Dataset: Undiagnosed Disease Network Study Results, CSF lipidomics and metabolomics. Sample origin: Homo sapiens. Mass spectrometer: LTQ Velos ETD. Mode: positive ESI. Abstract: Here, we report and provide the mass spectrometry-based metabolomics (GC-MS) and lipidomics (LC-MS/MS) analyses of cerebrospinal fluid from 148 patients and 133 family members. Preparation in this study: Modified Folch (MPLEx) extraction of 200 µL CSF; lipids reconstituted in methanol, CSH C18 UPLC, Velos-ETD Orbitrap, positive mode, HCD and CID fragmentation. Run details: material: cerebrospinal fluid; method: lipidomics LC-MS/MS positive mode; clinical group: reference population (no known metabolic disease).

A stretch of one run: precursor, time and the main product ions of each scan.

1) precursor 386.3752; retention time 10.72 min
| m/z | rel. int. |
|---|---|
| 123.066 | 53 |
| 181.101 | 48 |
| 202.854 | 49 |
| 225.063 | 54 |
| 255.222 | 140 |
| 297.130 | 51 |
| 323.090 | 47 |
| 326.298 | 136 |
| 327.192 | 60 |
| 328.350 | 77 |
| 331.238 | 67 |
| 341.362 | 52 |
| 350.353 | 93 |
| 351.287 | 160 |
| 368.268 | 370 |
| 369.213 | 999 |
| 382.459 | 74 |

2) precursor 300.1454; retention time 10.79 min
| m/z | rel. int. |
|---|---|
| 212.220 | 105 |
| 240.285 | 104 |
| 255.135 | 67 |
| 257.233 | 56 |
| 258.310 | 72 |
| 264.171 | 60 |
| 265.172 | 84 |
| 268.270 | 97 |
| 282.148 | 397 |
| 283.172 | 999 |

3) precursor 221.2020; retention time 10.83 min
| m/z | rel. int. |
|---|---|
| 99.056 | 44 |
| 113.073 | 65 |
| 125.114 | 66 |
| 133.097 | 65 |
| 136.826 | 66 |
| 161.149 | 120 |
| 163.127 | 188 |
| 165.039 | 50 |
| 175.131 | 276 |
| 177.182 | 76 |
| 193.125 | 265 |
| 203.158 | 999 |
| 204.129 | 181 |

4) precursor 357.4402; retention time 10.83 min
| m/z | rel. int. |
|---|---|
| 123.043 | 11 |
| 137.057 | 6 |
| 181.082 | 6 |
| 183.064 | 7 |
| 197.079 | 8 |
| 209.079 | 19 |
| 225.072 | 7 |
| 283.115 | 9 |
| 311.314 | 15 |
| 357.440 | 999 |

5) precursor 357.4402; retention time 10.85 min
| m/z | rel. int. |
|---|---|
| 123.033 | 202 |
| 137.131 | 122 |
| 153.172 | 97 |
| 169.181 | 142 |
| 197.142 | 97 |
| 209.151 | 242 |
| 225.105 | 191 |
| 226.988 | 180 |
| 253.219 | 115 |
| 255.148 | 134 |
| 265.166 | 158 |
| 269.172 | 521 |
| 283.152 | 171 |
| 297.151 | 394 |
| 299.211 | 117 |
| 311.242 | 658 |
| 321.236 | 136 |
| 322.128 | 117 |
| 325.227 | 138 |
| 339.218 | 999 |
| 340.301 | 368 |
| 341.287 | 110 |

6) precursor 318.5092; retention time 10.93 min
| m/z | rel. int. |
|---|---|
| 317.751 | 248 |
| 318.587 | 999 |

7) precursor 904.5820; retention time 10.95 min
| m/z | rel. int. |
|---|---|
| 800.448 | 158 |
| 819.555 | 41 |
| 843.814 | 40 |
| 856.668 | 128 |
| 886.868 | 98 |
| 887.744 | 999 |
| 904.579 | 105 |

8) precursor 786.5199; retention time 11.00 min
| m/z | rel. int. |
|---|---|
| 468.121 | 207 |
| 502.318 | 254 |
| 568.424 | 348 |
| 629.632 | 231 |
| 636.483 | 477 |
| 657.025 | 243 |
| 685.372 | 208 |
| 688.692 | 193 |
| 697.143 | 187 |
| 701.493 | 836 |
| 702.421 | 377 |
| 704.249 | 310 |
| 704.867 | 258 |
| 707.474 | 183 |
| 709.729 | 282 |
| 726.709 | 524 |
| 727.561 | 369 |
| 728.532 | 857 |
| 742.513 | 209 |
| 751.648 | 206 |
| 768.568 | 880 |
| 769.737 | 999 |

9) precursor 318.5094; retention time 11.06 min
| m/z | rel. int. |
|---|---|
| 97.127 | 429 |
| 99.071 | 186 |
| 117.145 | 281 |
| 143.135 | 975 |
| 157.141 | 835 |
| 169.219 | 185 |
| 192.898 | 281 |
| 204.234 | 324 |
| 207.208 | 989 |
| 213.155 | 173 |
| 219.165 | 243 |
| 234.198 | 314 |
| 240.130 | 328 |
| 260.220 | 244 |
| 297.286 | 726 |
| 299.193 | 194 |
| 301.220 | 999 |

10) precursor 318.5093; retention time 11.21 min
| m/z | rel. int. |
|---|---|
| 95.127 | 999 |
| 99.004 | 317 |
| 123.090 | 80 |
| 139.097 | 126 |
| 157.102 | 379 |
| 164.022 | 76 |
| 191.246 | 199 |
| 193.143 | 192 |
| 198.254 | 86 |
| 218.249 | 93 |
| 230.270 | 116 |
| 235.203 | 143 |
| 242.883 | 90 |
| 248.196 | 75 |
| 256.237 | 121 |
| 259.146 | 254 |
| 260.163 | 102 |
| 274.149 | 115 |
| 283.290 | 113 |
| 290.983 | 98 |
| 299.685 | 205 |
| 301.201 | 558 |

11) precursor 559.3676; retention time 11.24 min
| m/z | rel. int. |
|---|---|
| 253.087 | 81 |
| 255.240 | 79 |
| 313.256 | 83 |
| 353.233 | 100 |
| 357.173 | 67 |
| 399.322 | 76 |
| 415.208 | 62 |
| 427.306 | 108 |
| 429.242 | 131 |
| 457.882 | 68 |
| 471.258 | 90 |
| 485.314 | 112 |
| 495.557 | 78 |
| 499.153 | 299 |
| 500.430 | 69 |
| 501.282 | 233 |
| 503.343 | 153 |
| 515.163 | 125 |
| 523.323 | 119 |
| 527.385 | 65 |
| 541.379 | 999 |
| 542.463 | 455 |

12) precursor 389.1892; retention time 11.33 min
| m/z | rel. int. |
|---|---|
| 277.104 | 42 |
| 333.121 | 999 |

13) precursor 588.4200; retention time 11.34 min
| m/z | rel. int. |
|---|---|
| 278.826 | 139 |
| 398.417 | 127 |
| 439.263 | 159 |
| 458.119 | 122 |
| 501.337 | 323 |
| 502.602 | 118 |
| 503.284 | 190 |
| 503.930 | 129 |
| 506.193 | 248 |
| 511.165 | 242 |
| 514.252 | 132 |
| 525.350 | 191 |
| 527.215 | 122 |
| 528.245 | 447 |
| 529.110 | 365 |
| 530.203 | 372 |
| 544.030 | 187 |
| 545.170 | 185 |
| 553.275 | 535 |
| 569.594 | 242 |
| 570.364 | 500 |
| 571.292 | 999 |

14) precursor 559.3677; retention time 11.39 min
| m/z | rel. int. |
|---|---|
| 371.128 | 41 |
| 499.213 | 67 |
| 503.287 | 999 |
| 541.454 | 210 |
| 542.470 | 140 |

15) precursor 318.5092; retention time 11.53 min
| m/z | rel. int. |
|---|---|
| 99.114 | 278 |
| 109.118 | 108 |
| 115.057 | 52 |
| 125.040 | 56 |
| 142.848 | 54 |
| 151.080 | 45 |
| 157.068 | 474 |
| 169.127 | 106 |
| 191.182 | 84 |
| 203.239 | 48 |
| 213.167 | 74 |
| 216.227 | 79 |
| 239.282 | 48 |
| 243.183 | 112 |
| 258.214 | 60 |
| 259.153 | 68 |
| 263.039 | 61 |
| 267.179 | 46 |
| 274.213 | 64 |
| 283.194 | 137 |
| 300.236 | 372 |
| 301.167 | 999 |

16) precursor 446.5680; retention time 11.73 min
| m/z | rel. int. |
|---|---|
| 104.035 | 84 |
| 128.056 | 106 |
| 147.091 | 999 |
| 361.228 | 68 |
| 386.301 | 46 |
| 403.204 | 42 |
| 411.272 | 122 |
| 428.402 | 191 |
| 429.310 | 363 |
| 430.193 | 72 |

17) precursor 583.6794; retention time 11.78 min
| m/z | rel. int. |
|---|---|
| 219.176 | 346 |
| 293.229 | 183 |
| 311.164 | 212 |
| 358.366 | 462 |
| 395.192 | 174 |
| 409.211 | 188 |
| 453.257 | 262 |
| 495.315 | 206 |
| 496.263 | 161 |
| 499.182 | 196 |
| 509.206 | 249 |
| 521.103 | 178 |
| 523.263 | 487 |
| 524.186 | 517 |
| 525.299 | 623 |
| 539.240 | 178 |
| 540.208 | 176 |
| 551.326 | 199 |
| 564.857 | 221 |
| 565.459 | 999 |
| 566.428 | 549 |
| 567.488 | 515 |

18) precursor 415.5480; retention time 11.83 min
| m/z | rel. int. |
|---|---|
| 115.091 | 999 |

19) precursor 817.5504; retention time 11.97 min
| m/z | rel. int. |
|---|---|
| 219.120 | 70 |
| 576.244 | 545 |
| 632.248 | 999 |
| 687.432 | 49 |
| 688.367 | 235 |
| 800.726 | 41 |
| 817.548 | 57 |

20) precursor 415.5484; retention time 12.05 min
| m/z | rel. int. |
|---|---|
| 115.105 | 999 |

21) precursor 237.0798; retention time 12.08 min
| m/z | rel. int. |
|---|---|
| 109.136 | 109 |
| 152.160 | 54 |
| 177.178 | 175 |
| 179.138 | 245 |
| 180.183 | 83 |
| 191.189 | 104 |
| 201.149 | 112 |
| 218.170 | 67 |
| 219.180 | 999 |
| 220.187 | 67 |

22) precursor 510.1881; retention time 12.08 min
| m/z | rel. int. |
|---|---|
| 237.080 | 999 |
| 238.081 | 336 |
| 239.077 | 791 |
| 313.097 | 45 |

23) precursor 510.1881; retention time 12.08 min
| m/z | rel. int. |
|---|---|
| 237.073 | 115 |
| 238.088 | 51 |
| 239.080 | 122 |
| 460.507 | 82 |
| 461.159 | 999 |

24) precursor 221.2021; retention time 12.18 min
| m/z | rel. int. |
|---|---|
| 111.126 | 49 |
| 113.131 | 71 |
| 121.135 | 51 |
| 123.125 | 40 |
| 149.129 | 54 |
| 161.117 | 143 |
| 163.143 | 147 |
| 165.161 | 123 |
| 175.144 | 144 |
| 179.031 | 145 |
| 193.131 | 47 |
| 203.148 | 999 |

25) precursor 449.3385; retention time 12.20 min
| m/z | rel. int. |
|---|---|
| 123.146 | 85 |
| 237.176 | 62 |
| 290.085 | 97 |
| 291.187 | 157 |
| 309.071 | 51 |
| 318.983 | 74 |
| 361.205 | 158 |
| 363.966 | 79 |
| 365.085 | 64 |
| 389.102 | 256 |
| 390.354 | 153 |
| 391.167 | 179 |
| 393.157 | 97 |
| 403.317 | 204 |
| 405.255 | 81 |
| 406.194 | 84 |
| 407.137 | 54 |
| 413.378 | 107 |
| 417.286 | 107 |
| 431.239 | 999 |
| 432.257 | 327 |
| 440.714 | 51 |

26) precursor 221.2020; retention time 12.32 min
| m/z | rel. int. |
|---|---|
| 111.141 | 43 |
| 123.141 | 86 |
| 137.146 | 102 |
| 149.074 | 49 |
| 161.211 | 147 |
| 162.165 | 50 |
| 163.143 | 155 |
| 165.133 | 92 |
| 177.202 | 72 |
| 179.175 | 202 |
| 193.229 | 161 |
| 203.188 | 999 |
| 204.180 | 85 |

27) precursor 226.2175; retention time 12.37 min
| m/z | rel. int. |
|---|---|
| 72.105 | 74 |
| 86.108 | 939 |
| 100.110 | 825 |
| 127.108 | 69 |
| 136.157 | 68 |
| 150.107 | 225 |
| 166.131 | 701 |
| 167.199 | 999 |
| 168.197 | 141 |
| 169.188 | 100 |
| 180.188 | 84 |
| 191.236 | 46 |
| 208.147 | 594 |
| 209.188 | 426 |

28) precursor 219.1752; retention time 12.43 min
| m/z | rel. int. |
|---|---|
| 57.076 | 29 |
| 123.059 | 15 |
| 149.113 | 19 |
| 157.072 | 11 |
| 159.062 | 43 |
| 160.092 | 9 |
| 161.159 | 41 |
| 163.117 | 203 |
| 173.036 | 14 |
| 175.206 | 50 |
| 177.126 | 66 |
| 177.947 | 22 |
| 191.049 | 41 |
| 201.055 | 166 |
| 202.194 | 17 |
| 203.068 | 15 |
| 219.173 | 999 |

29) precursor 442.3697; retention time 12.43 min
| m/z | rel. int. |
|---|---|
| 122.060 | 202 |
| 131.969 | 63 |
| 134.968 | 69 |
| 159.119 | 73 |
| 195.995 | 71 |
| 201.850 | 60 |
| 202.885 | 73 |
| 215.887 | 67 |
| 220.982 | 69 |
| 265.083 | 66 |
| 276.046 | 68 |
| 313.926 | 71 |
| 357.148 | 625 |
| 391.342 | 72 |
| 399.360 | 232 |
| 403.137 | 64 |
| 424.368 | 143 |
| 430.317 | 69 |
| 442.374 | 999 |

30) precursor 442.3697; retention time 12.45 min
| m/z | rel. int. |
|---|---|
| 253.887 | 73 |
| 313.216 | 89 |
| 315.250 | 67 |
| 316.330 | 64 |
| 321.247 | 61 |
| 354.256 | 123 |
| 357.164 | 278 |
| 358.117 | 74 |
| 366.377 | 69 |
| 369.327 | 184 |
| 382.294 | 302 |
| 383.088 | 128 |
| 384.134 | 170 |
| 385.138 | 97 |
| 397.407 | 66 |
| 398.319 | 71 |
| 399.326 | 115 |
| 406.319 | 159 |
| 407.286 | 100 |
| 410.313 | 118 |
| 424.409 | 999 |
| 425.369 | 555 |

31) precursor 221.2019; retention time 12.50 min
| m/z | rel. int. |
|---|---|
| 123.081 | 46 |
| 147.141 | 61 |
| 161.154 | 280 |
| 163.147 | 110 |
| 165.196 | 148 |
| 175.174 | 230 |
| 177.208 | 61 |
| 179.136 | 156 |
| 193.176 | 133 |
| 203.121 | 999 |
| 204.173 | 169 |

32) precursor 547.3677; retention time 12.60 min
| m/z | rel. int. |
|---|---|
| 209.165 | 52 |
| 210.169 | 724 |
| 227.156 | 286 |
| 357.407 | 59 |
| 387.211 | 42 |
| 417.242 | 81 |
| 457.269 | 44 |
| 459.326 | 79 |
| 462.340 | 49 |
| 463.084 | 47 |
| 487.394 | 108 |
| 489.279 | 148 |
| 503.172 | 68 |
| 511.264 | 78 |
| 512.544 | 52 |
| 513.546 | 45 |
| 515.531 | 49 |
| 528.624 | 98 |
| 529.376 | 528 |
| 530.427 | 999 |

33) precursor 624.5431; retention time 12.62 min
| m/z | rel. int. |
|---|---|
| 133.004 | 55 |
| 177.173 | 62 |
| 221.129 | 79 |
| 273.257 | 105 |
| 327.184 | 535 |
| 467.375 | 999 |
| 564.297 | 43 |
| 606.531 | 83 |
| 607.551 | 290 |
| 615.621 | 42 |

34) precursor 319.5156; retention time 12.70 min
| m/z | rel. int. |
|---|---|
| 121.136 | 62 |
| 123.134 | 110 |
| 133.143 | 41 |
| 135.136 | 65 |
| 151.188 | 77 |
| 163.140 | 42 |
| 165.143 | 61 |
| 175.205 | 49 |
| 189.201 | 42 |
| 191.069 | 43 |
| 203.226 | 48 |
| 205.111 | 72 |
| 219.204 | 56 |
| 235.245 | 49 |
| 249.209 | 64 |
| 263.281 | 72 |
| 273.237 | 42 |
| 301.280 | 999 |
| 302.217 | 119 |

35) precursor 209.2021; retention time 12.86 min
| m/z | rel. int. |
|---|---|
| 124.148 | 93 |
| 135.069 | 68 |
| 139.156 | 216 |
| 149.061 | 390 |
| 153.199 | 74 |
| 163.189 | 113 |
| 167.174 | 300 |
| 191.135 | 999 |

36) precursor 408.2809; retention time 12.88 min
| m/z | rel. int. |
|---|---|
| 319.278 | 67 |
| 323.145 | 45 |
| 336.312 | 999 |
| 348.383 | 51 |
| 351.214 | 43 |
| 372.296 | 185 |
| 390.356 | 137 |
| 391.204 | 122 |

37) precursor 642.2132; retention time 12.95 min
| m/z | rel. int. |
|---|---|
| 160.159 | 125 |
| 225.254 | 130 |
| 237.080 | 433 |
| 259.255 | 128 |
| 266.254 | 117 |
| 281.053 | 238 |
| 285.008 | 207 |
| 341.024 | 167 |
| 346.294 | 122 |
| 355.070 | 999 |
| 359.013 | 119 |
| 485.924 | 125 |
| 500.525 | 124 |
| 563.127 | 165 |
| 606.661 | 154 |

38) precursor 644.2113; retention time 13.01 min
| m/z | rel. int. |
|---|---|
| 223.064 | 72 |
| 225.008 | 49 |
| 355.059 | 54 |
| 356.137 | 45 |
| 357.118 | 106 |
| 371.111 | 129 |
| 372.135 | 86 |
| 373.106 | 244 |
| 445.252 | 47 |
| 446.269 | 56 |
| 447.178 | 187 |
| 595.065 | 999 |
| 595.705 | 44 |
| 609.191 | 172 |
| 626.444 | 41 |
| 627.442 | 145 |

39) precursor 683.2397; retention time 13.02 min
| m/z | rel. int. |
|---|---|
| 209.093 | 124 |
| 495.337 | 195 |
| 533.920 | 112 |
| 553.326 | 209 |
| 567.332 | 169 |
| 568.800 | 119 |
| 583.352 | 141 |
| 595.269 | 169 |
| 598.447 | 132 |
| 601.449 | 142 |
| 609.427 | 125 |
| 621.155 | 122 |
| 623.208 | 656 |
| 624.398 | 143 |
| 625.264 | 533 |
| 627.364 | 999 |
| 639.245 | 250 |
| 647.416 | 257 |
| 649.402 | 122 |
| 664.467 | 114 |
| 665.363 | 806 |
| 666.742 | 128 |

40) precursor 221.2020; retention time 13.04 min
| m/z | rel. int. |
|---|---|
| 111.016 | 64 |
| 113.068 | 90 |
| 123.155 | 128 |
| 149.988 | 48 |
| 163.089 | 169 |
| 175.173 | 295 |
| 179.145 | 259 |
| 189.167 | 72 |
| 193.199 | 132 |
| 203.252 | 999 |
| 204.207 | 166 |

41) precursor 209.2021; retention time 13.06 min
| m/z | rel. int. |
|---|---|
| 113.130 | 70 |
| 121.106 | 50 |
| 123.128 | 50 |
| 139.167 | 237 |
| 149.009 | 380 |
| 151.172 | 125 |
| 153.183 | 56 |
| 163.184 | 83 |
| 166.206 | 53 |
| 167.102 | 320 |
| 173.166 | 67 |
| 182.209 | 332 |
| 191.119 | 999 |

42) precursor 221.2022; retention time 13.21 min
| m/z | rel. int. |
|---|---|
| 125.087 | 113 |
| 133.145 | 80 |
| 136.119 | 46 |
| 147.107 | 102 |
| 151.141 | 105 |
| 161.073 | 230 |
| 162.085 | 121 |
| 165.167 | 234 |
| 173.123 | 41 |
| 175.136 | 172 |
| 177.225 | 117 |
| 179.057 | 313 |
| 193.228 | 185 |
| 203.074 | 999 |
| 204.119 | 94 |
| 206.151 | 73 |

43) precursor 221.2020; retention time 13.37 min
| m/z | rel. int. |
|---|---|
| 133.152 | 64 |
| 151.117 | 45 |
| 161.174 | 152 |
| 163.068 | 126 |
| 165.161 | 124 |
| 175.174 | 314 |
| 177.174 | 69 |
| 179.173 | 206 |
| 193.170 | 127 |
| 203.136 | 999 |
| 204.026 | 92 |

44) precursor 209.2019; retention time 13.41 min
| m/z | rel. int. |
|---|---|
| 111.079 | 50 |
| 123.148 | 43 |
| 139.179 | 160 |
| 149.187 | 319 |
| 151.086 | 110 |
| 167.113 | 296 |
| 181.192 | 52 |
| 182.166 | 373 |
| 191.067 | 999 |
| 192.159 | 228 |

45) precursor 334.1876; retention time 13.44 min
| m/z | rel. int. |
|---|---|
| 97.104 | 295 |
| 99.027 | 148 |
| 101.060 | 292 |
| 109.122 | 162 |
| 113.037 | 220 |
| 115.140 | 212 |
| 123.076 | 137 |
| 125.116 | 96 |
| 131.035 | 99 |
| 141.125 | 125 |
| 149.105 | 233 |
| 157.084 | 96 |
| 165.078 | 86 |
| 167.101 | 194 |
| 169.144 | 245 |
| 171.157 | 311 |
| 186.954 | 91 |
| 257.159 | 113 |
| 274.196 | 135 |
| 299.257 | 254 |
| 316.311 | 284 |
| 317.158 | 999 |

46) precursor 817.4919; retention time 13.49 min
| m/z | rel. int. |
|---|---|
| 282.962 | 999 |
| 535.478 | 312 |
| 557.475 | 284 |
| 575.487 | 49 |

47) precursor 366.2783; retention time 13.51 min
| m/z | rel. int. |
|---|---|
| 121.005 | 999 |
| 211.217 | 282 |
| 229.233 | 149 |
| 348.314 | 65 |
| 349.219 | 61 |

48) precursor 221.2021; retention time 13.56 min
| m/z | rel. int. |
|---|---|
| 109.127 | 79 |
| 111.070 | 91 |
| 125.136 | 83 |
| 133.109 | 70 |
| 135.170 | 46 |
| 137.142 | 67 |
| 139.071 | 64 |
| 161.109 | 118 |
| 165.103 | 122 |
| 175.184 | 222 |
| 177.154 | 100 |
| 179.134 | 92 |
| 193.162 | 232 |
| 203.160 | 999 |
| 204.125 | 155 |

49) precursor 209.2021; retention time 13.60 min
| m/z | rel. int. |
|---|---|
| 113.081 | 60 |
| 121.157 | 58 |
| 123.074 | 49 |
| 124.095 | 69 |
| 139.077 | 135 |
| 149.118 | 294 |
| 152.173 | 297 |
| 153.084 | 66 |
| 163.160 | 84 |
| 166.968 | 341 |
| 182.183 | 345 |
| 191.104 | 999 |
| 192.189 | 146 |

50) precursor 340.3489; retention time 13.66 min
| m/z | rel. int. |
|---|---|
| 213.262 | 44 |
| 241.298 | 43 |
| 303.319 | 46 |
| 304.349 | 308 |
| 305.304 | 554 |
| 322.355 | 623 |
| 323.316 | 999 |

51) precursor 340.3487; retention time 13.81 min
| m/z | rel. int. |
|---|---|
| 304.334 | 123 |
| 305.331 | 497 |
| 322.342 | 196 |
| 323.350 | 999 |

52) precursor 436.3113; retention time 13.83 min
| m/z | rel. int. |
|---|---|
| 376.290 | 999 |
| 394.301 | 210 |
| 436.312 | 866 |

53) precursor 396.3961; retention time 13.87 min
| m/z | rel. int. |
|---|---|
| 172.106 | 190 |
| 200.109 | 208 |
| 209.073 | 245 |
| 237.088 | 153 |
| 242.108 | 217 |
| 284.257 | 374 |
| 285.273 | 128 |
| 295.222 | 258 |
| 298.148 | 243 |
| 308.084 | 192 |
| 309.151 | 184 |
| 312.085 | 318 |
| 334.317 | 125 |
| 336.325 | 196 |
| 337.116 | 278 |
| 339.258 | 197 |
| 350.299 | 131 |
| 351.243 | 120 |
| 360.226 | 177 |
| 361.005 | 126 |
| 378.253 | 763 |
| 379.298 | 999 |

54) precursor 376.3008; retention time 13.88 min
| m/z | rel. int. |
|---|---|
| 375.278 | 215 |
| 376.125 | 6 |
| 376.147 | 5 |
| 376.167 | 8 |
| 376.189 | 8 |
| 376.290 | 999 |
| 376.366 | 7 |
| 376.387 | 6 |
| 376.410 | 6 |
| 376.432 | 5 |

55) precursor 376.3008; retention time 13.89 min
| m/z | rel. int. |
|---|---|
| 157.098 | 132 |
| 341.192 | 381 |
| 358.252 | 266 |
| 359.190 | 999 |

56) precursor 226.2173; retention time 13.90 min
| m/z | rel. int. |
|---|---|
| 100.086 | 451 |
| 123.141 | 104 |
| 128.082 | 60 |
| 135.070 | 40 |
| 141.080 | 306 |
| 142.143 | 59 |
| 150.168 | 224 |
| 166.077 | 534 |
| 168.157 | 72 |
| 169.096 | 61 |
| 170.212 | 46 |
| 184.121 | 75 |
| 191.189 | 427 |
| 208.173 | 371 |
| 209.163 | 999 |

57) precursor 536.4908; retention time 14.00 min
| m/z | rel. int. |
|---|---|
| 133.087 | 989 |
| 151.097 | 110 |
| 177.113 | 214 |
| 195.124 | 111 |
| 239.150 | 999 |
| 379.308 | 47 |

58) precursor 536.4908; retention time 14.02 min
| m/z | rel. int. |
|---|---|
| 239.166 | 408 |
| 273.294 | 53 |
| 379.327 | 999 |
| 518.433 | 57 |
| 519.457 | 449 |

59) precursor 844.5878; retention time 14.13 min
| m/z | rel. int. |
|---|---|
| 408.254 | 69 |
| 566.452 | 67 |
| 626.340 | 310 |
| 627.317 | 56 |
| 644.384 | 130 |
| 677.374 | 69 |
| 728.515 | 53 |
| 731.537 | 70 |
| 759.694 | 76 |
| 762.120 | 86 |
| 781.540 | 80 |
| 784.331 | 80 |
| 785.116 | 83 |
| 787.430 | 68 |
| 788.562 | 587 |
| 805.957 | 123 |
| 808.459 | 57 |
| 812.969 | 150 |
| 825.908 | 104 |
| 826.844 | 163 |
| 827.664 | 78 |
| 844.600 | 999 |

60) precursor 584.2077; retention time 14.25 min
| m/z | rel. int. |
|---|---|
| 237.080 | 999 |
| 238.081 | 323 |
| 239.077 | 540 |
| 311.099 | 51 |
| 313.097 | 58 |

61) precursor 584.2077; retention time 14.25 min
| m/z | rel. int. |
|---|---|
| 237.103 | 177 |
| 238.093 | 67 |
| 239.063 | 97 |
| 373.118 | 41 |
| 534.466 | 141 |
| 535.174 | 999 |

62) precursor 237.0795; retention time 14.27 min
| m/z | rel. int. |
|---|---|
| 104.067 | 402 |
| 105.017 | 49 |
| 121.071 | 40 |
| 123.072 | 111 |
| 138.168 | 117 |
| 139.165 | 53 |
| 163.196 | 54 |
| 175.121 | 44 |
| 177.146 | 161 |
| 179.198 | 172 |
| 191.103 | 65 |
| 193.188 | 46 |
| 195.166 | 76 |
| 201.088 | 93 |
| 209.090 | 98 |
| 219.060 | 999 |
| 220.136 | 156 |

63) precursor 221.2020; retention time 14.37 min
| m/z | rel. int. |
|---|---|
| 109.123 | 82 |
| 111.095 | 45 |
| 121.105 | 49 |
| 123.091 | 82 |
| 149.112 | 73 |
| 151.188 | 131 |
| 161.120 | 94 |
| 163.172 | 123 |
| 165.195 | 142 |
| 175.141 | 222 |
| 177.107 | 55 |
| 179.080 | 131 |
| 193.227 | 204 |
| 203.165 | 999 |
| 204.120 | 123 |
